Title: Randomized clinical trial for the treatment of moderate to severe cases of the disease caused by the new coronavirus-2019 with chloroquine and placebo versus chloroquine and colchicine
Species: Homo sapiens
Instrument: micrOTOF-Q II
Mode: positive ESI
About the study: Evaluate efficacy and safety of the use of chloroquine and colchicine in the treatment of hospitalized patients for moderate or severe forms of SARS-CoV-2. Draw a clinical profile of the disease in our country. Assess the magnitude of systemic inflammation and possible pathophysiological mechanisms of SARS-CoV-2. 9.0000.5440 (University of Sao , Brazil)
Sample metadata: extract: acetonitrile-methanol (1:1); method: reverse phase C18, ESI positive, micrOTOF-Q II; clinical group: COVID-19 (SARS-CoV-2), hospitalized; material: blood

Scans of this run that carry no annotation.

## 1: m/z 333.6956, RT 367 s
[103.0318,100.0%]|[131.9709,16.9%]|[133.1343,22.2%]|[144.0373,21.3%]|[167.0605,12.1%]|
[268.1872,10.1%]|[269.0985,12.6%]|[316.0962,6.3%]|[317.9349,7.7%]

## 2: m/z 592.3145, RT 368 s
[103.0351,100.0%]|[109.9964,10.6%]|[125.0123,14.7%]|[310.1389,12.9%]|[317.9272,15.8%]|
[319.1391,10.6%]|[323.1550,27.3%]|[342.1717,10.9%]|[344.9428,11.2%]|[372.0413,12.6%]|
[377.2688,11.2%]|[458.9192,16.4%]|[473.8946,12.1%]|[475.9998,12.6%]|[531.2666,11.2%]|
[564.1871,12.6%]|[575.2796,27.9%]|[592.3148,91.1%]

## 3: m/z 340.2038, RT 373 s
[92.0520,16.5%]|[103.0367,100.0%]|[104.0369,12.1%]|[120.0705,17.4%]|[133.0848,13.0%]|
[142.0703,17.4%]|[190.9772,19.6%]|[262.1294,13.0%]|[280.0984,12.5%]|[283.1857,13.4%]|
[288.0779,4.5%]|[303.2351,16.1%]|[316.8600,13.4%]|[321.1076,10.7%]|[322.0728,16.1%]|
[337.8427,4.9%]

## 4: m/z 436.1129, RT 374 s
[100.0356,7.9%]|[102.0314,3.0%]|[113.0301,3.5%]|[114.0358,28.7%]|[116.0398,3.7%]|
[128.0515,25.3%]|[144.0403,24.7%]|[160.0464,3.5%]|[260.0986,9.6%]|[277.0774,4.2%]|
[346.1193,25.4%]|[347.1126,4.1%]|[374.1097,4.5%]|[392.1235,100.0%]|[393.1346,12.3%]|
[394.1172,3.8%]|[418.0943,8.4%]

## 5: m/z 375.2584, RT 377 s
[98.0913,14.3%]|[103.0285,4.9%]|[109.0392,57.3%]|[116.0984,13.7%]|[148.0818,4.5%]|
[295.1374,5.0%]|[300.9733,13.7%]|[302.2212,7.1%]|[302.9815,10.7%]|[303.9870,4.6%]|
[313.0527,100.0%]|[314.0570,19.6%]|[315.0459,31.6%]|[337.2242,5.0%]|[337.7280,5.2%]|
[357.0432,12.9%]|[359.0496,6.5%]|[359.2392,4.7%]

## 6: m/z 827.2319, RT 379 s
[128.0471,7.1%]|[346.1232,3.1%]|[392.1234,100.0%]|[393.1277,42.3%]|[394.1203,23.6%]|
[395.1216,3.1%]|[436.1156,13.1%]|[437.1108,11.1%]|[438.1195,4.5%]

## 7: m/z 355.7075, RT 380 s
[95.0494,24.6%]|[103.0351,100.0%]|[104.0407,25.8%]|[106.0297,11.7%]|[126.0552,14.2%]|
[133.1198,21.3%]|[153.0619,19.2%]|[250.9078,15.8%]|[276.0403,7.5%]|[294.0911,20.8%]|
[296.0931,13.7%]|[297.1495,23.3%]|[313.2408,21.3%]|[325.7879,5.8%]|[327.1361,22.1%]|
[329.8915,20.0%]|[340.1354,22.1%]|[341.0271,14.6%]

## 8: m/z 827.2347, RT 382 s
[100.0316,3.7%]|[128.0471,6.5%]|[346.1271,4.2%]|[392.1238,100.0%]|[393.1277,70.5%]|
[394.1185,23.4%]|[395.1166,4.6%]|[436.1084,31.0%]|[437.1176,18.2%]|[438.1095,8.2%]

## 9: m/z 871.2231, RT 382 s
[128.0526,3.4%]|[132.1055,3.0%]|[278.0869,4.3%]|[346.1271,5.6%]|[347.1341,4.2%]|
[392.1212,35.0%]|[393.1255,34.8%]|[394.1161,7.8%]|[418.1012,3.3%]|[435.9670,3.3%]|
[436.1113,100.0%]|[437.1162,71.9%]|[438.1078,63.4%]|[439.1184,5.7%]

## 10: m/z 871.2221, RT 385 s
[128.0524,7.3%]|[160.0373,4.3%]|[346.1232,7.1%]|[392.1232,32.2%]|[393.1250,20.5%]|
[394.1249,17.3%]|[436.1105,100.0%]|[437.1162,84.2%]|[438.1117,58.1%]|[439.1150,12.9%]

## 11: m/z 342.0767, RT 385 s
[98.0051,10.1%]|[123.0318,12.0%]|[256.0475,7.7%]|[260.1001,14.2%]|[260.9635,13.7%]|
[261.0716,30.1%]|[271.0398,9.6%]|[290.0570,7.7%]|[296.0280,7.9%]|[297.0575,85.4%]|
[298.0508,44.7%]|[299.0426,33.4%]|[313.0823,10.3%]|[324.2204,10.1%]|[326.0601,9.6%]|
[326.7908,10.3%]|[327.1985,12.0%]|[342.0804,100.0%]

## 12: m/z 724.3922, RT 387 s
[103.0360,29.4%]|[279.1452,1.5%]|[323.1745,2.6%]|[324.1662,1.1%]|[341.1783,1.1%]|
[367.1899,1.9%]|[392.1245,1.1%]|[411.2206,1.7%]|[455.2592,1.3%]|[473.2626,2.5%]|
[500.2802,1.1%]|[543.3091,1.3%]|[661.3557,3.9%]|[662.3586,1.3%]|[707.3591,15.6%]|
[708.3668,6.0%]|[709.3713,2.7%]|[724.3897,100.0%]

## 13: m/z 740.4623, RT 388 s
[98.0544,2.6%]|[160.0356,3.1%]|[309.1932,6.4%]|[392.1163,8.5%]|[393.1417,2.9%]|
[399.2629,2.8%]|[436.1061,28.9%]|[437.1172,3.8%]|[442.2614,3.1%]|[503.2996,3.2%]|
[547.3317,2.5%]|[591.3514,3.2%]|[617.3260,2.5%]|[723.4318,62.4%]|[723.6479,3.3%]|
[724.4218,14.7%]|[725.4514,5.5%]|[740.4566,100.0%]

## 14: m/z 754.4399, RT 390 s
[103.0354,19.8%]|[104.0385,1.4%]|[131.0628,1.3%]|[301.1541,1.2%]|[309.1968,2.1%]|
[323.1676,3.1%]|[353.2156,1.4%]|[392.1271,4.5%]|[397.2309,1.9%]|[436.0821,2.0%]|
[437.1086,1.8%]|[441.2438,1.6%]|[459.2760,1.4%]|[649.3424,1.3%]|[737.4060,27.3%]|
[738.4179,12.5%]|[739.4269,4.1%]|[754.4344,100.0%]

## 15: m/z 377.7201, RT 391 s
[89.0523,21.5%]|[103.0374,100.0%]|[114.0590,16.7%]|[116.0293,23.0%]|[119.0842,24.1%]|
[133.0820,50.2%]|[134.0942,15.7%]|[239.8014,30.9%]|[261.9682,23.0%]|[281.9667,15.2%]|
[288.8198,15.2%]|[309.1833,21.5%]|[315.0518,14.1%]|[316.0412,15.2%]|[337.2142,15.7%]|
[348.1352,15.7%]|[353.2040,18.8%]|[376.0424,30.4%]

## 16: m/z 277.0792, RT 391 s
[51.9079,11.3%]|[100.0198,59.1%]|[108.0140,53.5%]|[110.0128,39.4%]|[115.1158,28.2%]|
[116.0433,100.0%]|[121.0206,47.9%]|[127.0423,52.1%]

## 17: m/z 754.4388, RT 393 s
[103.0387,13.0%]|[114.0393,1.9%]|[284.1695,1.8%]|[285.0807,1.9%]|[287.0583,1.7%]|
[319.0630,2.4%]|[392.1268,8.0%]|[411.2380,1.7%]|[436.1048,3.7%]|[488.5441,1.9%]|
[490.0166,1.9%]|[499.2461,3.2%]|[644.7551,1.9%]|[691.4033,1.6%]|[737.4190,28.8%]|
[738.4171,14.3%]|[739.4269,2.0%]|[754.4363,100.0%]

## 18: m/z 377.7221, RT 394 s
[102.9206,9.2%]|[103.0388,100.0%]|[109.0395,26.8%]|[115.1066,33.8%]|[124.0862,23.2%]|
[133.0826,31.0%]|[147.0572,38.7%]|[272.1327,20.4%]|[302.0937,11.3%]|[302.9882,26.8%]|
[312.1421,24.6%]|[315.0339,25.3%]|[319.7199,19.0%]|[329.9192,23.2%]|[359.0781,20.4%]|
[369.2670,5.6%]|[376.0384,16.9%]|[376.1844,25.3%]

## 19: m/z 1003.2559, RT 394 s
[288.0706,3.1%]|[304.0771,8.9%]|[328.1040,3.1%]|[332.0873,11.2%]|[346.1185,11.1%]|
[392.1230,6.3%]|[393.1212,10.5%]|[436.1141,9.0%]|[437.1062,8.4%]|[476.1304,5.7%]|
[502.1022,3.6%]|[568.1556,100.0%]|[569.1586,57.2%]|[570.1553,24.7%]|[571.1455,7.2%]

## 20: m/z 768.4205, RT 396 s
[103.0361,36.5%]|[147.0582,2.0%]|[273.0615,2.1%]|[323.1569,4.4%]|[324.1591,2.4%]|
[333.1444,11.0%]|[334.1501,3.8%]|[335.1219,2.5%]|[367.1837,2.7%]|[392.1025,2.7%]|
[436.1030,2.7%]|[455.2446,1.9%]|[569.1647,3.0%]|[661.8018,2.0%]|[705.4327,2.7%]|
[751.3999,14.7%]|[752.3726,6.1%]|[768.4138,100.0%]

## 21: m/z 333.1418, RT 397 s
[96.0404,54.5%]|[107.0412,24.2%]|[114.0311,28.5%]|[123.0793,24.9%]|[128.0566,25.5%]|
[147.0275,21.8%]|[232.1106,27.3%]|[256.0957,24.9%]|[273.0583,67.3%]|[275.0944,22.4%]|
[276.1067,21.8%]|[281.1815,26.0%]|[287.1584,33.3%]|[291.1281,23.6%]|[315.1295,100.0%]|
[316.1398,73.9%]|[317.0457,80.0%]|[333.1428,97.6%]

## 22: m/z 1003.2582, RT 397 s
[274.1026,4.6%]|[332.0734,4.9%]|[346.1163,12.6%]|[347.1243,3.3%]|[392.1207,9.7%]|
[393.1309,5.3%]|[436.1313,8.1%]|[477.1250,3.5%]|[503.1105,3.5%]|[518.1024,4.3%]|
[550.1262,4.8%]|[551.1411,5.4%]|[568.1532,100.0%]|[569.1559,40.5%]|[570.1551,25.2%]|
[571.1669,4.7%]|[614.1742,3.9%]|[905.0933,3.6%]

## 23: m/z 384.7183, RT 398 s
[103.0340,100.0%]|[104.0757,15.2%]|[106.9775,12.0%]|[108.0786,6.7%]|[133.1032,15.8%]|
[279.1389,10.2%]|[280.9507,14.3%]|[322.0003,5.8%]|[335.3142,9.6%]|[377.7502,4.4%]

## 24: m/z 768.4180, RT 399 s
[103.0316,30.8%]|[134.0193,2.4%]|[315.1309,4.0%]|[323.1571,2.4%]|[326.0767,2.3%]|
[333.1388,4.1%]|[369.2088,2.9%]|[412.2120,2.4%]|[430.0972,2.4%]|[439.1222,2.9%]|
[456.2390,2.6%]|[467.9136,2.6%]|[499.2502,3.6%]|[649.3801,2.3%]|[665.8447,2.3%]|
[751.4034,10.8%]|[752.3748,7.2%]|[768.4163,100.0%]

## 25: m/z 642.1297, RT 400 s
[114.0313,15.4%]|[116.0525,4.0%]|[120.0166,4.2%]|[131.0535,4.3%]|[144.0399,5.3%]|
[145.0175,4.2%]|[269.0325,9.8%]|[281.1208,4.5%]|[291.0287,6.4%]|[362.0841,4.0%]|
[380.0066,4.3%]|[392.1807,6.2%]|[402.1049,32.0%]|[404.1282,5.0%]|[483.0941,100.0%]|
[484.0887,25.3%]|[485.0949,15.0%]|[552.1847,5.3%]

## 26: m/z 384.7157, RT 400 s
[103.0364,100.0%]|[103.0998,41.0%]|[104.0545,68.0%]|[133.9027,33.6%]|[133.9587,28.7%]|
[184.0887,31.2%]|[235.1199,28.7%]|[303.1837,25.4%]|[307.1693,39.4%]|[311.1962,18.8%]|
[314.9584,20.5%]|[320.0604,22.1%]|[329.2314,8.2%]|[346.0059,38.5%]|[366.0245,38.5%]

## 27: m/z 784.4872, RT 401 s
[100.0321,27.7%]|[297.0367,19.2%]|[333.1768,19.2%]|[366.0042,20.2%]|[383.0421,23.4%]|
[392.1227,33.5%]|[393.1332,19.7%]|[393.2578,19.2%]|[394.0240,25.0%]|[398.2458,19.2%]|
[398.8353,21.3%]|[441.2478,36.2%]|[451.2338,21.8%]|[524.2050,17.0%]|[536.3433,22.3%]|
[683.1161,27.1%]|[767.4556,46.8%]|[784.4826,100.0%]

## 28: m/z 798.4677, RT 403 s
[103.0317,51.4%]|[121.0877,86.7%]|[389.0747,52.9%]|[397.3102,69.1%]|[411.3184,75.0%]|
[414.0901,51.4%]|[484.0695,63.2%]|[516.2764,51.4%]|[517.2720,48.5%]|[529.3409,64.7%]|
[557.8831,45.6%]|[587.8572,54.4%]|[605.3300,61.7%]|[606.3713,52.9%]|[622.0926,50.0%]|
[709.0095,57.4%]|[781.4509,100.0%]|[782.4658,75.0%]

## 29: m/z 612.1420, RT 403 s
[102.0474,9.4%]|[128.0467,14.2%]|[318.0597,22.5%]|[336.0710,100.0%]|[338.0864,50.1%]|
[346.1123,18.7%]|[347.1285,10.9%]|[350.0746,13.5%]|[352.0935,14.1%]|[372.0876,15.7%]|
[392.1367,18.2%]|[394.1262,9.8%]|[550.1658,22.8%]|[551.1453,23.0%]|[552.1691,30.2%]|
[568.1483,74.6%]|[569.1422,20.2%]|[570.1721,67.1%]

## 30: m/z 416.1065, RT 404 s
[105.0629,23.5%]|[115.0561,26.2%]|[116.0860,22.9%]|[125.0108,100.0%]|[126.0090,32.3%]|
[138.0078,50.8%]|[152.0319,22.4%]|[240.0694,26.2%]|[284.0472,22.4%]|[287.0158,24.0%]|
[291.1533,21.3%]|[292.0856,27.9%]|[295.0945,27.9%]|[301.1333,24.0%]|[302.8558,21.3%]|
[320.1502,29.5%]|[322.1035,22.4%]|[400.1960,30.6%]

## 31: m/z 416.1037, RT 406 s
[97.0014,21.6%]|[103.0413,54.3%]|[125.0093,100.0%]|[126.0063,26.5%]|[127.0417,21.0%]|
[138.0082,37.6%]|[138.9997,41.4%]|[142.0647,30.9%]|[158.0905,25.9%]|[181.0579,35.8%]|
[270.0356,54.3%]|[279.1347,21.6%]|[286.0192,35.8%]|[292.0860,22.2%]|[336.1384,47.5%]|
[367.1902,19.8%]|[411.2089,21.6%]|[416.1027,54.3%]

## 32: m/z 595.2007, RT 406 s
[103.0308,5.8%]|[128.0432,4.2%]|[144.0458,10.3%]|[297.1368,4.2%]|[330.1280,7.7%]|
[331.1123,4.1%]|[358.1220,3.4%]|[367.1686,5.2%]|[390.0050,5.7%]|[396.0114,3.4%]|
[416.4927,4.7%]|[419.1693,100.0%]|[420.1740,23.1%]|[421.1860,8.9%]|[466.1329,3.3%]|
[494.9767,3.6%]|[575.2704,3.5%]|[595.2018,80.7%]

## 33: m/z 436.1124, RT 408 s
[100.0336,5.9%]|[104.0451,3.2%]|[113.0297,8.0%]|[114.0335,21.9%]|[115.0297,4.1%]|
[116.0404,3.9%]|[128.0493,26.3%]|[144.0422,26.7%]|[202.0488,3.6%]|[259.0491,4.0%]|
[260.0948,9.6%]|[346.1214,30.2%]|[347.1225,8.2%]|[392.1270,100.0%]|[393.1215,21.8%]|
[394.1137,4.4%]|[418.1086,7.6%]

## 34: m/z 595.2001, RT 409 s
[54.9657,10.5%]|[103.0291,13.4%]|[128.0523,11.4%]|[144.0337,19.4%]|[283.1363,9.1%]|
[327.0349,10.9%]|[371.0328,9.1%]|[371.8293,8.9%]|[376.1218,12.5%]|[385.1801,9.8%]|
[419.1684,94.5%]|[420.1709,41.0%]|[421.1801,12.8%]|[464.9465,12.3%]|[520.0330,10.2%]|
[532.3040,10.7%]|[575.2729,9.3%]|[595.2010,100.0%]

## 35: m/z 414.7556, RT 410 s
[94.0622,15.2%]|[103.0339,100.0%]|[107.0605,16.5%]|[125.0087,28.3%]|[130.0671,20.9%]|
[138.0315,15.6%]|[144.0947,19.1%]|[275.8276,18.3%]|[285.3022,15.6%]|[292.0942,19.1%]|
[293.0931,19.1%]|[352.0803,17.8%]|[363.2715,18.7%]|[379.0932,18.3%]|[388.0045,17.4%]|
[391.8676,16.5%]|[397.3480,22.2%]|[399.1709,24.4%]

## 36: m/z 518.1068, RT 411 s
[109.9966,3.8%]|[262.0822,5.8%]|[289.0968,5.5%]|[295.0706,4.0%]|[296.0437,10.3%]|
[297.0533,10.0%]|[298.0465,4.8%]|[312.9787,5.0%]|[323.0098,4.6%]|[324.0638,71.0%]|
[325.0667,13.2%]|[326.0760,15.1%]|[342.0816,20.4%]|[343.0809,4.4%]|[344.0688,10.4%]|
[344.1640,4.2%]|[387.0203,4.0%]|[518.1013,100.0%]

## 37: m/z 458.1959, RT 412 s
[95.0022,34.1%]|[103.0513,38.5%]|[116.9760,35.5%]|[124.0763,34.1%]|[141.0137,34.1%]|
[151.0801,97.8%]|[247.1402,45.2%]|[264.9677,33.3%]|[265.1400,80.0%]|[317.0081,29.6%]|
[331.1649,35.5%]|[336.1270,100.0%]|[345.9947,32.6%]|[353.1193,43.0%]|[378.9240,29.6%]|
[414.1114,58.5%]|[433.9324,41.5%]|[444.1896,36.3%]

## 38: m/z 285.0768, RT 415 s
[91.0359,1.4%]|[103.0435,2.7%]|[104.0494,3.9%]|[105.0482,3.2%]|[113.0109,2.6%]|
[117.0454,7.6%]|[118.0639,6.3%]|[119.0846,4.3%]|[129.0657,4.4%]|[141.0101,3.3%]|
[154.0325,4.1%]|[250.1058,2.1%]|[257.0585,4.9%]|[257.2545,1.9%]|[259.0894,2.1%]|
[268.0345,3.7%]|[285.0727,100.0%]

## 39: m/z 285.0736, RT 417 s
[90.0383,4.5%]|[98.9939,3.4%]|[112.0032,2.7%]|[117.0575,5.6%]|[118.0614,4.3%]|
[122.0649,3.2%]|[132.0148,1.2%]|[152.0400,3.7%]|[154.8515,0.8%]|[168.0267,2.5%]|
[180.0715,3.7%]|[257.0970,4.0%]|[285.0737,100.0%]

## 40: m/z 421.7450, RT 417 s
[103.0342,100.0%]|[105.0547,24.1%]|[262.1344,31.9%]|[284.9429,17.2%]|[301.8168,7.8%]|
[301.8955,15.5%]|[305.0725,49.1%]|[325.9734,17.2%]|[341.1805,26.7%]|[357.0249,23.3%]|
[375.1311,25.0%]|[376.0245,37.9%]|[377.3354,26.7%]|[378.0367,15.5%]|[403.0798,32.8%]

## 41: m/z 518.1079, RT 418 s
[97.0219,6.0%]|[101.0199,5.7%]|[249.0915,7.3%]|[262.0887,6.2%]|[285.0862,7.5%]|
[288.1194,6.5%]|[289.0951,14.1%]|[296.0423,10.2%]|[297.0504,18.3%]|[324.0625,97.8%]|
[325.0535,12.0%]|[326.0831,12.4%]|[326.1842,5.6%]|[331.2576,6.2%]|[334.0419,5.6%]|
[342.0927,16.6%]|[427.3383,8.2%]|[518.1044,100.0%]

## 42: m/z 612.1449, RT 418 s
[304.1106,20.4%]|[318.0467,18.1%]|[332.0782,20.4%]|[336.0665,30.8%]|[336.1696,14.4%]|
[350.1016,28.1%]|[356.1162,14.7%]|[385.0401,14.4%]|[396.0274,17.4%]|[402.9095,15.4%]|
[411.9060,18.4%]|[416.8672,18.7%]|[425.8887,16.4%]|[550.1381,54.8%]|[568.1493,100.0%]|
[570.1711,56.5%]|[594.1303,20.4%]|[602.3464,18.1%]

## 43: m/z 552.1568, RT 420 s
[124.0171,2.5%]|[126.0045,3.3%]|[128.0493,11.6%]|[144.0425,8.5%]|[277.0331,5.1%]|
[304.0774,5.3%]|[324.0548,17.6%]|[330.1383,6.9%]|[331.1203,3.6%]|[332.0941,5.6%]|
[336.0613,2.5%]|[350.0829,24.9%]|[351.0816,2.7%]|[368.0377,3.7%]|[376.1124,3.4%]|
[396.0416,5.6%]|[534.1389,14.8%]|[552.1581,100.0%]

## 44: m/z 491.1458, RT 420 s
[171.7928,100.0%]|[267.0079,22.6%]|[293.0349,20.1%]|[295.0484,21.4%]|[297.2752,22.0%]|
[314.1276,32.1%]|[319.8579,26.4%]|[326.0075,28.9%]|[341.8810,24.5%]|[346.1351,18.9%]|
[375.8857,22.0%]|[388.1131,23.9%]|[396.9844,28.9%]|[403.9466,20.1%]|[407.0449,27.7%]|
[409.0279,24.5%]|[458.1566,18.2%]|[474.2451,27.1%]

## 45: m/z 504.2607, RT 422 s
[103.0352,50.9%]|[135.1175,22.5%]|[137.0636,22.0%]|[263.0594,23.1%]|[299.0645,33.0%]|
[326.0939,52.6%]|[327.0613,100.0%]|[328.0816,37.0%]|[347.1192,21.4%]|[355.1889,21.4%]|
[367.8493,22.0%]|[374.9331,24.9%]|[388.0943,24.9%]|[397.9930,27.7%]|[401.0374,28.3%]|
[461.1830,23.7%]|[487.2178,37.0%]|[502.1093,27.7%]

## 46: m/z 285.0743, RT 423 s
[102.0853,3.7%]|[105.0628,4.0%]|[107.0616,3.6%]|[109.0624,4.7%]|[110.0672,2.2%]|
[115.0085,2.9%]|[116.0550,3.1%]|[118.0572,2.3%]|[123.0070,4.2%]|[125.0769,2.1%]|
[165.0501,9.2%]|[171.9157,3.9%]|[212.2678,3.9%]|[227.0388,3.2%]|[241.0608,2.7%]|
[257.0695,6.4%]|[258.0709,1.3%]|[285.0751,100.0%]

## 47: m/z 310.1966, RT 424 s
[99.0398,10.9%]|[102.0241,13.9%]|[105.0635,14.1%]|[107.0789,6.6%]|[110.0726,10.1%]|
[121.0831,11.6%]|[123.0372,4.5%]|[129.0736,9.2%]|[144.0302,8.3%]|[150.9870,10.4%]|
[211.9830,5.2%]|[262.2203,8.0%]|[262.7836,3.8%]|[283.1602,7.1%]|[310.1932,100.0%]

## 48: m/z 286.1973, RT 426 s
[85.0133,9.9%]|[91.0463,4.8%]|[104.0468,9.7%]|[116.0414,7.2%]|[118.0610,9.2%]|
[120.1134,3.7%]|[125.0994,9.7%]|[126.0077,6.9%]|[131.0532,9.9%]|[152.0256,11.8%]|
[154.0511,10.6%]|[155.1370,1.4%]|[158.0088,11.1%]|[166.0708,7.4%]|[255.0674,3.7%]|
[257.2406,4.8%]|[258.0688,11.3%]|[286.1996,100.0%]

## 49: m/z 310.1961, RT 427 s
[103.0467,18.8%]|[105.0633,54.3%]|[108.0970,19.7%]|[110.0704,7.3%]|[110.9710,3.4%]|
[121.0970,17.9%]|[132.1286,16.2%]|[234.9320,15.4%]|[310.1964,100.0%]

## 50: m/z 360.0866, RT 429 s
[117.0525,2.1%]|[258.0394,3.6%]|[259.0361,1.4%]|[260.0457,1.1%]|[273.0517,29.7%]|
[274.0501,6.5%]|[275.0566,3.9%]|[287.0784,4.2%]|[289.0434,1.9%]|[299.0626,1.2%]|
[315.0672,1.4%]|[316.0838,1.5%]|[331.0552,5.8%]|[332.0623,1.7%]|[333.0547,1.2%]|
[342.0706,3.6%]|[344.0786,1.3%]|[360.0843,100.0%]

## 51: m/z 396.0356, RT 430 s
[100.0340,30.5%]|[118.0867,28.9%]|[121.0701,9.4%]|[125.9953,17.2%]|[131.0668,18.8%]|
[207.8489,44.5%]|[273.9756,15.6%]|[276.7059,15.6%]|[299.1374,34.4%]|[302.0757,25.0%]|
[313.8353,11.7%]|[315.1227,23.4%]|[318.3710,7.0%]|[320.1263,100.0%]|[330.9182,27.3%]|
[345.9923,32.0%]|[392.2116,30.5%]|[394.2011,31.2%]

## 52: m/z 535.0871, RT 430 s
[109.0425,18.5%]|[297.0454,17.5%]|[298.0509,8.6%]|[299.0859,7.3%]|[313.0532,23.0%]|
[314.1381,8.1%]|[315.0606,7.2%]|[316.0551,6.9%]|[330.1248,17.7%]|[341.0326,7.4%]|
[359.0544,50.2%]|[360.0532,15.7%]|[361.0533,20.7%]|[376.1180,7.0%]|[490.8540,7.6%]|
[502.1587,11.0%]|[520.1604,15.9%]|[535.0854,100.0%]

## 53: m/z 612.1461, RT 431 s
[100.0119,18.0%]|[129.0413,16.9%]|[269.0409,16.9%]|[318.0594,26.7%]|[332.0742,25.2%]|
[336.0691,47.4%]|[346.1188,27.4%]|[392.1240,34.6%]|[435.1492,16.5%]|[532.1674,18.4%]|
[550.1371,100.0%]|[551.1397,46.2%]|[568.1559,57.1%]|[569.1683,19.5%]|[569.3379,16.2%]|
[576.0914,16.5%]|[592.9985,16.2%]|[595.1403,19.5%]

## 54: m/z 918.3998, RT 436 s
[128.0526,7.9%]|[284.1374,5.7%]|[299.3315,4.0%]|[301.0250,7.6%]|[365.4406,3.4%]|
[375.2825,4.7%]|[376.1219,100.0%]|[377.1359,39.2%]|[378.1278,70.0%]|[378.8999,3.4%]|
[379.1004,7.6%]|[381.6540,6.2%]|[503.9857,6.6%]|[594.9148,5.7%]|[634.2341,8.1%]|
[634.7158,6.8%]|[656.1413,5.5%]|[775.1882,5.7%]

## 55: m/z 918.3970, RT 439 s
[128.0472,28.5%]|[288.9958,23.8%]|[328.7407,11.9%]|[369.1612,11.9%]|[376.1137,50.3%]|
[377.1351,100.0%]|[378.1299,21.9%]|[379.1333,29.8%]|[380.4429,9.3%]|[419.1716,23.2%]|
[455.1569,27.8%]|[504.0959,19.9%]|[552.6956,9.3%]|[691.0632,24.5%]|[711.4055,9.9%]|
[773.0760,10.6%]|[805.1638,11.9%]|[886.1324,31.1%]

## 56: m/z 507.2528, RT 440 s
[103.0352,25.1%]|[278.0757,18.0%]|[294.1969,14.6%]|[295.2030,39.0%]|[297.2201,15.9%]|
[301.1132,16.3%]|[313.1163,14.2%]|[313.2161,100.0%]|[315.2079,22.0%]|[329.0795,13.9%]|
[331.2322,44.1%]|[383.3225,16.3%]|[392.9537,13.6%]|[402.0998,18.3%]|[415.1962,15.9%]|
[431.9775,17.6%]|[471.2269,23.0%]|[471.3788,14.9%]

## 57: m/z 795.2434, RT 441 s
[128.0495,7.8%]|[376.1265,100.0%]|[377.1285,38.1%]|[378.1270,10.0%]|[420.1161,12.9%]|
[421.1174,6.6%]

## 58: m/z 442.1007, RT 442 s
[103.0326,10.3%]|[112.0951,14.6%]|[245.1523,17.4%]|[266.0932,15.3%]|[277.8243,13.5%]|
[280.0942,8.9%]|[287.9366,14.2%]|[298.1336,15.3%]|[303.0908,10.7%]|[320.1382,100.0%]|
[321.1358,35.9%]|[323.1242,12.5%]|[324.0910,10.0%]|[337.1321,8.5%]|[376.8547,8.9%]|
[398.1152,61.2%]|[399.1253,28.5%]|[400.0233,11.0%]

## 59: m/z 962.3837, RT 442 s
[285.1109,3.0%]|[330.1314,10.0%]|[331.1177,4.9%]|[376.1282,19.2%]|[377.1351,11.4%]|
[378.1310,5.5%]|[420.1180,100.0%]|[421.1194,44.9%]|[422.1176,26.1%]

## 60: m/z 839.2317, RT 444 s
[128.0493,9.2%]|[160.0392,3.5%]|[376.1285,32.4%]|[377.1326,25.9%]|[378.1266,9.3%]|
[420.1172,100.0%]|[421.1211,55.4%]|[422.1158,21.0%]|[423.1140,3.9%]

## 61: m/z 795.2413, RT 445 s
[128.0488,6.9%]|[144.0429,4.7%]|[330.1204,3.8%]|[376.1266,100.0%]|[377.1300,39.4%]|
[378.1337,10.1%]|[420.1153,18.6%]|[421.1227,7.8%]

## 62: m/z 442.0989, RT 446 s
[139.1345,10.6%]|[266.0781,6.9%]|[301.7939,5.9%]|[302.0158,11.2%]|[302.9016,7.5%]|
[314.1424,12.8%]|[319.0791,15.0%]|[320.1351,100.0%]|[320.6857,7.8%]|[321.1325,10.0%]|
[322.0841,11.8%]|[323.7319,8.1%]|[324.0927,9.7%]|[327.0289,12.8%]|[327.6905,6.9%]|
[385.2319,11.5%]|[396.4007,5.3%]|[398.1192,73.2%]

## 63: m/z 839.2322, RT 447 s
[128.0505,8.9%]|[144.0426,4.4%]|[160.0406,3.2%]|[330.1197,3.4%]|[376.1279,41.5%]|
[377.1321,22.3%]|[378.1288,7.9%]|[420.1174,100.0%]|[421.1206,69.3%]|[422.1154,20.8%]|
[423.1210,4.5%]

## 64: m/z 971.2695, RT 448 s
[160.0659,4.8%]|[280.1049,4.3%]|[307.0745,4.3%]|[330.1226,12.9%]|[332.0822,7.2%]|
[350.0909,13.5%]|[378.1067,4.4%]|[396.0422,14.6%]|[420.1245,5.6%]|[422.1106,6.4%]|
[534.1383,4.9%]|[552.1586,100.0%]|[553.1586,64.3%]|[554.1634,23.7%]|[555.0433,30.1%]|
[556.0438,7.4%]|[799.7565,4.6%]|[958.5414,4.2%]

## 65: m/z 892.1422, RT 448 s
[260.0302,36.4%]|[275.0147,35.7%]|[314.0184,36.4%]|[342.0712,33.3%]|[356.0208,100.0%]|
[357.0283,33.3%]|[358.0187,96.1%]|[371.0982,33.3%]|[374.0510,45.0%]|[387.0568,50.4%]|
[416.0847,38.8%]|[431.0521,71.3%]|[432.0340,95.4%]|[450.0343,33.3%]|[451.0429,35.7%]|
[729.1838,34.1%]|[807.2038,41.1%]|[808.1598,46.5%]

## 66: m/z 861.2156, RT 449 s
[284.0629,21.7%]|[298.1086,23.4%]|[320.1236,25.5%]|[322.1361,14.7%]|[398.1158,69.0%]|
[399.1096,36.4%]|[418.0969,15.8%]|[420.1024,13.0%]|[442.1025,95.7%]|[443.1088,97.3%]|
[444.0897,100.0%]|[552.1516,22.8%]|[603.0977,15.2%]|[603.4965,15.8%]|[660.1797,22.8%]|
[704.1782,35.9%]|[705.1774,39.7%]|[819.4204,13.6%]

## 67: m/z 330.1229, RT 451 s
[56.9257,3.5%]|[103.0417,8.1%]|[114.0302,6.8%]|[185.1070,7.0%]|[265.1258,9.5%]|
[276.0943,5.0%]|[288.0498,5.6%]|[290.1078,6.6%]|[291.1432,6.4%]|[291.8729,3.3%]|
[292.1246,8.3%]|[294.0385,11.0%]|[297.1440,5.2%]|[327.8291,3.1%]|[328.0792,100.0%]|
[330.1215,9.1%]

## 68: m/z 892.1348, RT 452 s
[300.0459,35.1%]|[331.0440,34.3%]|[351.0660,44.8%]|[356.0308,58.9%]|[357.0407,36.6%]|
[376.1295,73.1%]|[385.0565,58.2%]|[386.0546,35.8%]|[389.0619,29.9%]|[430.0222,35.1%]|
[431.0548,76.1%]|[432.0331,100.0%]|[462.0763,31.3%]|[732.1675,49.2%]|[734.1500,38.1%]|
[805.1956,45.5%]|[807.1510,63.4%]|[851.1551,32.1%]

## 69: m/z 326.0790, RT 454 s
[91.0470,2.6%]|[102.0383,3.8%]|[104.0437,2.9%]|[126.0057,2.3%]|[139.0024,2.1%]|
[258.0385,1.9%]|[259.0283,2.2%]|[273.0810,2.3%]|[274.0148,2.0%]|[283.1239,2.4%]|
[284.0597,2.3%]|[285.2782,2.4%]|[289.1022,2.1%]|[291.1119,13.1%]|[294.0499,1.7%]|
[296.7924,1.7%]|[304.8569,1.7%]|[326.0827,100.0%]

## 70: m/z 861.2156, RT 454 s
[310.0952,9.6%]|[320.1273,52.1%]|[321.1491,8.2%]|[322.1423,17.7%]|[398.1061,25.6%]|
[400.0985,19.7%]|[442.0964,100.0%]|[443.0945,76.6%]|[444.0891,44.8%]|[446.0484,12.1%]|
[450.1466,14.9%]|[603.1047,8.7%]|[647.9838,6.5%]|[682.1845,11.5%]|[700.2407,8.5%]|
[704.1519,9.9%]|[705.3201,6.8%]|[776.2087,6.8%]

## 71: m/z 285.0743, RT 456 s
[91.0415,6.7%]|[98.9972,4.9%]|[103.0302,7.2%]|[105.0245,5.1%]|[106.0602,5.5%]|
[113.0072,9.4%]|[116.0442,1.8%]|[117.0529,8.4%]|[119.0907,5.8%]|[128.0260,4.2%]|
[143.0514,8.0%]|[147.0610,5.0%]|[154.0323,15.5%]|[159.7964,3.4%]|[166.0587,5.6%]|
[204.8948,0.9%]|[257.0882,5.1%]|[285.0747,100.0%]

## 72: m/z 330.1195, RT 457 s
[172.8678,12.9%]|[250.0723,6.9%]|[267.9212,7.8%]|[268.1730,11.5%]|[268.3257,7.4%]|
[270.2160,19.8%]|[285.0454,12.4%]|[297.1346,12.4%]|[298.2847,13.4%]|[313.3126,7.8%]|
[314.1752,21.2%]|[323.6579,11.5%]|[328.0765,100.0%]|[328.3962,3.7%]

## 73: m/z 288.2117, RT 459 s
[92.0547,11.6%]|[118.0620,7.3%]|[119.0648,11.9%]|[142.0522,14.9%]|[143.0598,10.8%]|
[224.8852,8.9%]|[259.0726,8.6%]|[260.0742,2.2%]|[286.0734,20.3%]|[286.1962,12.2%]|
[288.2148,100.0%]

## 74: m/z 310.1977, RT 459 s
[85.0232,12.4%]|[144.0373,11.7%]|[152.9682,14.1%]|[271.2639,9.0%]|[276.0945,10.7%]|
[310.1985,100.0%]
